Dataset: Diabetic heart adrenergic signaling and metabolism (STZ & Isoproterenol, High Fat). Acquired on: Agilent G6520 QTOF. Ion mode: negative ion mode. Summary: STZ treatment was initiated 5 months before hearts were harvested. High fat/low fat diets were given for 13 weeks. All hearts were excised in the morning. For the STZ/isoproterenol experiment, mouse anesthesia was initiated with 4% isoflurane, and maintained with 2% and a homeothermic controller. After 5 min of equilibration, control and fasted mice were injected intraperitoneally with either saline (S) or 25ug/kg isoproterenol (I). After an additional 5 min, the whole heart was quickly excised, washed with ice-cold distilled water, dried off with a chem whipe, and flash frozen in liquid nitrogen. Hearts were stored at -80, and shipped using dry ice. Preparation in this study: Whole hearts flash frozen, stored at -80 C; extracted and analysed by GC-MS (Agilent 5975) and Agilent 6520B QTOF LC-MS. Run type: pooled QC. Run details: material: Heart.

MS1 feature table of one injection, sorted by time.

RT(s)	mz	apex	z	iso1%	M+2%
1995	849.539	1.6e3	-	-	-
1999	754.506	1.1e3	-	-	-
1999	755.483	9.4e2	-	-	-
2000	914.554	1.2e3	-	-	-
2003	329.235	1.3e3	-	-	-
2003	825.530	8.2e2	-	-	-
2004	177.032	8.1e2	-	-	-
2005	603.935	1.0e3	-	-	-
2006	766.507	1.9e3	-	-	-
2006	758.486	1.4e3	-	-	-
2007	816.543	3.4e3	1	46	-
2007	866.537	1.5e3	-	-	-
2008	654.535	1.1e3	-	-	-
2009	809.536	8.9e2	-	-	-
2010	849.551	1.4e3	1	46	-
2010	285.084	1.3e3	-	-	-
2010	442.116	1.2e3	-	-	-
2011	721.452	1.8e3	-	-	-
2011	146.018	9.6e2	-	-	-
2011	867.536	9.4e2	-	-	-
2011	825.520	8.5e2	-	-	-
2011	755.496	8.2e2	-	-	-
2013	767.515	8.5e2	-	-	-
2016	784.554	3.8e3	1	52	-
2016	754.511	1.5e3	-	-	-
2016	880.542	9.3e2	-	-	-
2016	275.093	8.8e2	-	-	-
2017	123.999	9.2e2	-	-	-
2017	430.957	8.6e2	-	-	-
2017	878.519	8.2e2	-	-	-
2018	331.252	1.1e3	-	-	-
2019	840.519	1.2e3	-	-	-
2019	780.535	1.1e3	-	-	-
2020	700.494	1.4e3	-	-	-
2020	233.028	8.8e2	-	-	-
2021	771.544	1.0e3	-	-	-
2023	886.522	1.4e3	-	-	-
2023	465.114	9.4e2	-	-	-
2023	759.482	8.8e2	-	-	-
2024	804.548	1.2e3	-	-	-
2024	779.538	8.5e2	-	-	-
2025	770.540	2.2e3	-	-	-
2025	636.188	8.5e2	-	-	-
2027	655.540	9.8e2	-	-	-
2028	885.520	2.5e3	-	-	-
2029	684.573	1.1e3	-	-	-
2029	146.018	9.4e2	-	-	-
2030	600.211	8.7e2	-	-	-
2031	701.475	1.3e3	1	69	-
2031	762.498	1.0e3	-	-	-
2031	592.342	1.0e3	-	-	-
2034	701.479	1.4e3	-	-	-
2036	882.549	1.1e3	-	-	-
2037	746.491	9.4e2	-	-	-
2038	247.034	1.1e3	-	-	-
2039	908.572	1.1e3	-	-	-
2041	271.087	8.5e2	-	-	-
2042	592.845	1.0e3	-	-	-
2042	814.521	8.4e2	-	-	-
2043	906.587	1.0e3	-	-	-
2043	840.530	9.2e2	-	-	-
2044	700.513	1.1e3	-	-	-
2044	208.057	8.8e2	-	-	-
2044	233.032	8.3e2	-	-	-
2045	232.990	9.3e2	-	-	-
2047	806.551	1.2e3	-	-	-
2047	658.546	9.5e2	-	-	-
2048	864.539	1.7e3	-	-	-
2051	285.087	1.1e3	-	-	-
2051	232.910	9.9e2	-	-	-
2051	603.937	9.7e2	-	-	-
2051	391.269	9.3e2	-	-	-
2051	703.469	9.0e2	-	-	-
2053	849.534	1.0e3	-	-	-
2053	136.883	8.8e2	-	-	-
2053	868.552	8.1e2	-	-	-
2054	465.108	9.6e2	-	-	-
2055	701.489	1.2e3	1	50	-
2055	519.089	1.1e3	1	37	55
2056	422.211	8.2e2	-	-	-
2057	848.530	2.1e3	-	-	-
2057	814.513	9.8e2	-	-	-
2060	637.183	1.1e3	-	-	-
2061	331.251	1.1e3	-	-	-
2061	849.516	1.0e3	-	-	-
2061	248.958	9.9e2	-	-	-
2061	1187.704	9.5e2	-	-	-
2062	849.503	1.1e3	-	-	-
2062	327.218	8.7e2	-	-	-
2065	676.497	1.2e3	-	-	-
2065	592.339	1.0e3	-	-	-
2066	248.961	1.4e3	-	-	-
2066	834.530	1.1e3	-	-	-
2067	232.991	1.1e3	-	-	-
2068	669.553	1.0e3	-	-	-
2069	751.511	9.8e2	-	-	-
2069	701.479	9.6e2	-	-	-
2069	882.548	8.2e2	1	57	-
2075	834.541	1.2e3	-	-	-
2075	804.548	8.6e2	-	-	-
2077	331.251	1.6e3	-	-	-
2077	232.988	9.6e2	-	-	-
2078	848.502	2.2e3	-	-	-
2078	247.032	1.4e3	-	-	-
2078	232.912	9.2e2	-	-	-
2080	592.842	9.0e2	-	-	-
2081	850.489	1.1e3	-	-	-
2082	658.545	8.7e2	-	-	-
2085	285.083	9.8e2	-	-	-
2087	682.557	2.2e3	-	-	-
2087	233.029	8.3e2	-	-	-
2089	465.112	9.3e2	-	-	-
2091	618.553	8.8e2	-	-	-
2091	280.971	8.3e2	-	-	-
2093	316.865	8.1e2	-	-	-
